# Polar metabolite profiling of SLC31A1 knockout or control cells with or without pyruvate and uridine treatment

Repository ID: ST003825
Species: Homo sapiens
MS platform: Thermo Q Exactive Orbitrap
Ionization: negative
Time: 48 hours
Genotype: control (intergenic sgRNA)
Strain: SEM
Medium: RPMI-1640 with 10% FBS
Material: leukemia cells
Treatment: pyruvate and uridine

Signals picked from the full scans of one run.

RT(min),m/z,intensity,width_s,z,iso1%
5.15,257.945,3.5e6,15,-,-
5.15,261.980,2.2e7,111,-,-
5.15,258.086,3.8e6,9,-,-
5.15,173.007,1.7e6,12,-,-
5.17,257.959,7.7e6,84,-,-
5.18,395.172,3.4e6,30,-,-
5.18,184.023,2.5e6,9,-,-
5.18,139.023,2.5e6,44,-,-
5.18,234.970,1.8e6,18,-,-
5.18,212.018,1.5e6,22,-,-
5.20,307.023,2.3e6,13,-,-
5.20,228.013,2.3e7,27,1,15
5.20,243.985,2.1e6,7,-,-
5.20,176.984,1.8e6,9,-,-
5.22,275.013,1.2e7,22,-,-
5.23,272.002,5.6e6,14,-,-
5.23,758.971,4.4e6,15,-,-
5.23,198.015,4.0e6,22,-,-
5.25,394.897,3.1e6,7,-,-
5.25,277.991,2.7e6,9,-,-
5.25,362.993,9.4e6,18,1,18
5.25,153.988,2.0e6,27,-,-
5.25,352.981,1.5e6,16,-,-
5.25,230.008,1.5e6,6,-,-
5.28,269.039,6.2e6,17,-,-
5.28,80.965,2.6e6,25,-,-
5.28,257.865,2.4e6,3,-,-
5.30,257.874,3.5e6,11,-,-
5.30,259.971,1.8e6,16,-,-
5.33,154.996,2.3e6,10,-,-
5.35,245.015,2.5e6,23,-,-
5.38,87.885,3.8e6,4,-,-
5.40,94.981,2.3e6,28,-,-
5.40,257.867,2.3e6,13,-,-
5.42,394.750,2.0e6,9,-,-
5.52,153.992,3.5e6,6,-,-
5.59,395.008,3.5e6,15,-,-
5.62,258.010,2.9e6,12,-,-
5.62,395.036,2.1e6,6,-,-
5.65,257.868,1.6e6,5,-,-
5.70,177.041,2.9e6,24,-,-
5.72,153.993,4.4e6,7,-,-
5.75,154.985,3.8e6,12,-,-
5.75,173.009,3.5e6,7,-,-
5.75,106.996,2.8e6,4,-,-
5.75,94.996,2.6e6,13,-,-
5.75,394.760,2.0e6,6,-,-
5.79,258.010,1.8e6,6,-,-
5.80,111.009,3.0e6,34,-,-
5.80,130.087,2.9e6,37,-,-
5.82,153.993,2.3e6,6,-,-
5.84,394.896,1.6e6,6,-,-
5.87,142.999,3.1e6,13,-,-
5.89,89.024,1.0e7,38,-,-
5.89,129.019,7.4e6,35,-,-
5.89,137.105,1.5e6,32,-,-
5.92,112.988,2.5e6,27,-,-
5.94,99.009,3.6e6,34,-,-
5.97,138.020,1.7e7,19,-,-
5.97,426.938,9.5e6,31,1,18
5.97,191.020,2.5e6,31,-,-
6.02,233.030,2.6e6,32,-,-
6.06,395.036,1.5e6,21,-,-
6.14,153.993,1.7e6,10,-,-
6.16,139.989,3.1e6,6,-,-
6.26,394.756,1.6e6,5,-,-
6.29,122.991,8.4e6,16,-,-
6.29,395.176,1.8e6,10,-,-
6.29,153.992,1.7e6,16,-,-
6.31,395.021,3.9e6,15,-,-
6.31,394.897,1.7e6,16,-,-
6.31,139.989,3.3e6,9,-,-
6.31,151.981,2.2e6,38,-,-
6.31,154.985,1.7e6,34,-,-
6.33,394.924,4.6e6,10,-,-
6.34,110.991,5.5e6,25,-,-
6.43,394.913,4.0e6,12,-,-
6.76,138.020,1.1e7,64,-,-
6.78,89.024,5.8e6,7,-,-
6.81,416.947,2.1e6,3,1,21
6.81,426.938,1.5e6,3,-,-
6.88,173.009,8.8e6,45,1,6
6.88,75.009,5.9e6,4,-,-
6.91,364.991,5.6e7,14,1,16
6.91,128.035,2.4e7,13,1,5
6.93,119.035,2.0e7,18,1,4
6.93,172.025,8.1e6,18,-,-
6.93,203.037,2.2e6,6,-,-
6.93,319.048,2.1e6,11,1,10
6.93,146.046,1.8e6,18,1,6
6.93,321.001,1.6e6,16,-,-
6.96,89.024,1.2e7,9,1,3
7.00,129.019,1.5e7,27,1,6
7.00,391.033,4.6e6,11,1,13
7.00,115.004,4.6e6,18,1,5
7.00,383.047,4.4e6,15,-,-
7.00,333.019,2.1e6,16,1,16
7.03,191.020,2.2e7,22,1,6
7.05,89.024,9.7e6,12,-,-
7.10,105.019,8.1e6,4,-,-
7.10,114.056,3.6e6,13,1,6
7.10,274.000,3.0e6,16,-,-
7.20,303.036,1.5e6,43,-,-
7.20,261.062,3.2e7,24,1,11
7.20,171.030,7.3e6,24,-,-
7.20,181.992,3.4e6,48,-,-
7.20,138.002,2.4e6,98,-,-
7.20,305.033,2.1e6,16,1,10
7.20,461.075,1.8e6,26,1,18
7.20,367.007,1.7e6,61,1,18
7.22,394.966,4.7e7,3,1,18
7.22,257.982,1.1e7,3,1,14
7.22,306.986,6.6e6,3,1,14
7.23,105.019,3.2e7,10,-,-
7.33,219.032,3.4e6,21,-,-
7.40,119.035,1.8e6,9,-,-
7.48,365.993,2.8e6,27,1,13
7.52,323.062,3.0e6,24,1,12
7.58,94.981,4.4e6,43,-,-
7.68,129.019,4.1e6,8,-,-
7.68,363.038,1.9e6,14,-,-
7.70,103.004,1.2e7,8,-,-
7.70,130.015,8.9e6,26,1,4
7.70,131.035,2.7e6,12,1,6
7.73,88.004,2.9e6,23,-,-
7.75,173.009,7.3e6,36,-,-
7.75,277.037,2.4e6,16,1,10
7.75,96.970,2.0e6,8,-,-
7.80,103.004,4.4e7,4,-,-
7.82,355.052,1.8e6,22,1,14
7.83,335.043,6.0e7,6,1,11
7.83,334.047,1.6e7,6,-,-
7.83,367.069,3.8e6,6,1,10
7.83,369.014,2.0e6,6,1,13
7.85,195.051,1.2e7,13,1,7
7.85,327.057,9.2e6,9,1,10
7.88,163.025,2.3e8,13,1,6
7.88,103.004,6.4e7,9,1,3
7.90,337.059,6.8e6,7,1,11
7.90,336.062,1.9e6,6,-,-
7.90,307.048,2.8e7,10,1,11
7.90,306.052,7.4e6,10,-,-
7.90,329.073,1.6e6,9,1,19
7.93,165.040,8.8e7,10,1,5
7.93,339.075,2.1e6,12,1,11
7.93,299.062,2.1e6,6,-,-
7.95,309.064,9.9e6,9,1,10
7.95,308.067,2.7e6,9,-,-
7.95,279.053,5.3e7,9,1,8
7.95,278.057,1.2e7,9,-,-
7.95,75.009,6.2e6,12,-,-
7.95,226.997,2.8e6,28,1,8
7.95,320.998,2.0e6,9,1,6
7.98,135.030,5.9e8,9,1,5
7.98,117.019,2.8e6,9,-,-
7.98,271.067,2.0e6,5,-,-
7.98,177.040,1.9e6,13,-,-
8.02,245.043,2.7e6,10,1,7
8.03,115.004,1.2e7,4,-,-
8.03,129.019,1.1e7,7,-,-
8.03,309.047,1.1e7,18,1,10
8.03,281.051,9.7e6,7,1,11
8.03,87.009,3.7e6,7,-,-
8.03,98.967,2.7e6,43,-,-
8.03,208.986,1.9e6,51,-,-
8.03,249.025,1.6e6,30,-,-
8.05,99.009,2.4e6,7,-,-
8.05,145.060,2.4e6,7,-,-
8.08,291.036,9.6e6,9,1,11
8.08,71.014,4.8e6,7,-,-
8.10,145.014,8.9e8,12,1,6
8.10,191.020,1.9e7,12,1,7
8.10,129.019,1.3e7,7,1,5
8.10,180.991,8.4e6,10,-,-
8.10,96.970,6.4e6,21,-,-
8.10,87.009,6.3e6,13,-,-
8.10,142.999,5.3e6,19,-,-
8.10,182.988,2.7e6,9,-,-
8.10,144.007,1.9e6,16,-,-
8.10,391.033,1.8e6,7,1,20
8.12,335.043,1.2e7,12,1,10
8.12,334.047,2.8e6,12,-,-
8.13,363.038,5.3e6,9,1,12
8.13,289.037,1.8e6,14,1,10
8.13,179.056,1.8e6,15,-,-
8.13,161.009,1.5e6,45,-,-
8.15,190.036,1.9e7,19,1,7
8.15,88.040,2.3e6,25,-,-
8.18,145.061,1.6e6,12,-,-
8.20,103.004,1.3e7,19,-,-
8.20,174.041,2.2e6,30,-,-
8.23,138.020,5.3e6,8,-,-
8.28,96.970,5.0e6,9,-,-
8.30,169.014,2.5e6,15,1,9
8.33,231.051,3.4e6,15,1,11
8.40,129.019,6.4e6,5,-,-
8.40,96.970,5.2e6,10,-,-
8.43,309.064,6.5e6,9,1,10
8.43,337.059,3.8e6,13,1,10
8.43,308.067,2.1e6,9,-,-
8.43,391.089,1.9e6,16,1,17
8.43,99.009,1.6e6,10,-,-
8.43,145.009,1.6e6,12,-,-
8.52,335.062,2.8e6,16,-,-
8.53,165.040,1.7e8,13,1,6
8.53,339.075,2.1e7,12,1,10
8.53,338.078,4.7e6,12,-,-
8.53,311.062,3.5e6,12,1,12
8.53,365.054,2.0e6,18,-,-
8.53,75.009,1.7e6,22,-,-
8.55,138.020,5.9e6,9,-,-
8.57,130.051,2.0e6,13,1,7
8.62,138.020,5.4e6,4,-,-
8.65,101.024,2.3e6,44,-,-
8.67,124.007,3.1e6,4,-,-
8.70,265.056,2.8e6,18,-,-
8.72,349.059,5.2e6,6,1,12
8.72,87.009,9.3e6,6,-,-
8.72,339.057,3.6e6,20,-,-
8.72,245.030,3.1e6,18,-,-
8.72,341.073,2.2e6,12,1,14
8.72,375.038,1.9e6,6,1,21
8.75,176.028,1.4e8,6,-,-
8.75,175.015,1.2e7,16,-,-
8.77,124.007,1.4e7,12,-,-
8.77,175.013,4.8e6,12,-,-
8.77,174.017,4.4e6,33,-,-
8.80,300.040,4.3e6,9,1,11
8.80,175.039,1.7e6,7,-,-
8.85,115.004,5.8e7,24,-,-
8.85,87.009,1.5e7,24,1,3
8.87,175.025,2.5e9,24,1,7
8.87,522.088,3.8e6,12,1,15
8.87,211.002,1.6e6,19,-,-
8.90,394.965,7.3e7,3,1,14
8.90,359.043,1.2e7,30,1,18
8.90,306.985,8.4e6,3,1,14
8.90,373.039,5.8e6,22,-,-
8.90,257.981,5.3e6,4,1,20
8.90,346.056,4.2e6,11,-,-
8.90,335.043,4.0e6,4,-,-
8.90,570.998,3.8e6,4,1,13
8.90,71.014,2.7e6,13,-,-
8.90,152.989,1.8e6,6,-,-
8.92,351.057,6.0e7,20,1,14
8.92,175.033,1.7e7,24,-,-
8.92,175.031,1.4e7,24,-,-
8.92,127.004,7.4e6,28,-,-
8.92,112.988,3.2e6,27,-,-
8.92,116.007,2.7e6,21,-,-
8.95,113.024,4.7e6,27,-,-
8.95,331.072,4.3e6,65,1,17
8.95,86.001,1.7e6,12,-,-
8.97,358.047,3.1e6,28,-,-
8.97,175.050,1.9e6,7,-,-
8.97,175.003,1.7e6,10,-,-
8.97,353.062,1.6e6,21,1,23
8.99,175.085,6.0e6,6,-,-
8.99,145.062,5.3e6,13,-,-
8.99,409.099,4.5e6,37,-,-
8.99,99.009,3.4e6,47,-,-
8.99,175.038,3.2e6,18,-,-
9.02,394.965,2.6e7,3,1,15
9.02,145.014,1.7e7,9,-,-
9.02,257.981,3.2e6,3,1,12
9.02,306.985,2.5e6,3,1,17
9.02,85.029,2.0e6,31,-,-
9.02,335.043,1.5e6,4,-,-
9.02,175.040,1.5e6,6,-,-
9.04,323.062,2.5e6,34,-,-
9.07,195.051,2.3e6,12,-,-
9.07,406.009,1.5e6,10,-,-
9.09,391.089,2.0e6,28,-,-
9.09,175.086,3.9e6,7,-,-
9.12,111.009,4.1e6,25,-,-
9.12,131.046,2.2e6,12,-,-
9.12,247.046,1.8e6,25,1,15
9.14,129.019,8.7e6,31,-,-
9.14,138.020,5.2e6,31,1,8
9.17,367.052,9.3e6,35,1,15
9.17,277.057,8.0e6,37,1,12
9.17,385.063,3.4e6,31,-,-
9.17,375.038,1.6e6,33,1,15
9.17,175.089,1.5e6,9,-,-
9.27,277.943,3.6e6,12,-,-
9.29,128.035,3.9e6,6,-,-
9.31,305.052,2.2e6,28,-,-
9.32,321.047,1.7e6,22,1,12
9.36,138.020,4.5e6,22,-,-
9.39,146.046,5.8e7,12,1,6
9.39,128.035,9.3e6,12,1,5
9.41,335.062,2.1e6,14,-,-
9.46,435.078,9.9e6,13,1,19
9.46,174.041,6.5e6,10,1,5
9.51,75.009,6.9e6,6,-,-
9.54,96.970,5.1e6,18,-,-
9.54,182.059,4.8e6,13,1,6
9.54,244.059,2.8e6,13,1,7
9.56,168.043,1.5e6,13,-,-
9.59,75.009,1.3e7,9,1,2
9.59,89.024,1.9e6,12,-,-
9.61,506.058,1.7e6,13,1,19
9.61,503.055,1.7e7,13,1,20
9.61,304.061,8.9e6,13,1,10
9.66,138.020,4.0e6,6,-,-
9.76,138.020,3.9e6,6,-,-
9.81,165.041,4.4e6,22,1,5
9.81,101.024,3.0e6,4,-,-
9.81,89.024,2.2e6,13,-,-
9.81,339.057,1.7e6,15,1,12
9.83,147.030,4.1e7,19,1,6
9.83,191.020,4.1e7,22,1,7
9.83,87.009,1.3e7,12,1,3
9.83,209.030,1.3e7,19,1,7
9.83,394.965,1.1e7,3,1,16
9.83,99.009,4.4e6,22,1,4
9.83,85.029,2.5e6,12,-,-
9.83,257.981,1.7e6,3,1,11
9.83,306.985,1.6e6,3,-,-
9.85,426.023,1.9e7,13,1,12
9.86,129.019,3.1e7,21,1,6
9.86,409.044,6.4e6,14,1,13
9.86,401.058,5.8e6,16,1,14
9.86,427.054,5.0e6,15,1,12
9.86,383.047,3.8e6,16,1,14
9.86,117.019,2.9e6,15,1,5
9.86,391.033,2.3e6,15,1,14
9.86,408.047,1.6e6,14,-,-
9.88,419.068,4.4e6,16,1,17
9.88,111.009,7.6e6,30,-,-
9.88,164.057,3.9e6,21,1,6
9.88,323.029,1.9e6,10,1,9
9.91,75.009,3.7e6,7,-,-
9.91,302.534,1.7e6,12,2,26
9.91,83.014,1.6e6,21,1,4
9.93,606.075,9.3e6,13,1,19
9.93,94.981,5.7e6,255,-,-
9.93,101.024,3.2e6,7,-,-
9.96,231.051,1.5e6,10,1,8
10.01,425.039,3.4e6,11,1,8
10.01,407.028,2.6e6,10,1,13
10.03,101.024,4.3e6,12,1,5
10.05,423.023,5.2e6,12,1,15
10.05,341.073,2.9e6,29,-,-
10.08,163.025,2.3e7,18,1,5
10.08,207.015,2.1e7,17,1,7
10.08,75.009,1.5e7,14,1,2
10.10,415.037,4.3e6,11,-,-
10.18,138.020,3.3e6,17,-,-
10.20,427.054,3.3e6,3,1,15
10.20,409.044,1.7e6,3,1,13
10.21,105.019,1.1e7,17,-,-
10.21,123.999,1.7e6,45,-,-
10.28,363.002,1.8e6,11,-,-
10.34,105.019,1.4e7,9,1,3
10.34,170.994,2.9e6,12,1,7
10.34,177.004,1.9e6,18,1,7
10.39,96.970,4.3e6,18,-,-
10.41,133.014,2.7e7,12,1,5
10.41,115.004,3.0e6,14,1,4
10.44,105.019,1.0e7,9,-,-
10.46,349.023,1.7e6,13,1,10
10.46,123.999,2.1e6,20,-,-
10.46,321.047,1.8e6,12,1,8
10.49,179.056,1.2e7,14,1,7
10.51,393.012,4.4e6,9,1,13
10.59,138.020,3.1e6,12,-,-
10.61,437.019,1.6e6,14,1,12
10.64,135.030,2.1e8,21,1,5
10.64,207.015,4.3e7,18,1,7
10.64,415.037,1.9e6,20,1,14
10.68,425.027,2.1e6,25,-,-
10.74,423.023,5.8e7,25,1,14
10.74,422.027,1.4e7,25,-,-
10.74,379.033,3.6e6,23,1,17
10.74,565.049,5.1e6,13,1,17
10.79,363.038,2.1e6,22,1,13
10.84,402.996,1.3e7,14,1,9
10.84,136.033,5.4e6,8,-,-
10.84,123.999,2.2e6,18,-,-
10.97,138.020,3.1e6,8,-,-
11.07,341.073,2.3e6,13,1,14
11.12,118.999,1.7e7,14,1,4
11.12,335.007,5.5e6,11,1,9
11.15,123.999,2.6e6,18,-,-
11.17,402.012,3.2e6,14,1,9
11.25,123.999,2.8e6,6,-,-
11.25,334.047,2.1e6,17,-,-
11.27,335.043,7.9e6,17,1,11
11.27,138.020,2.8e6,9,-,-
11.30,267.036,4.5e6,12,1,10
11.30,88.988,4.1e6,8,-,-
11.33,425.039,2.5e6,9,1,14
11.35,129.019,2.0e6,51,-,-
11.38,427.054,2.6e6,12,1,13
11.40,307.012,4.7e6,10,1,10
11.40,88.988,7.1e7,11,1,2
11.40,165.041,3.1e7,18,1,6
11.40,209.030,1.6e7,18,1,7
11.40,147.030,1.7e6,41,-,-
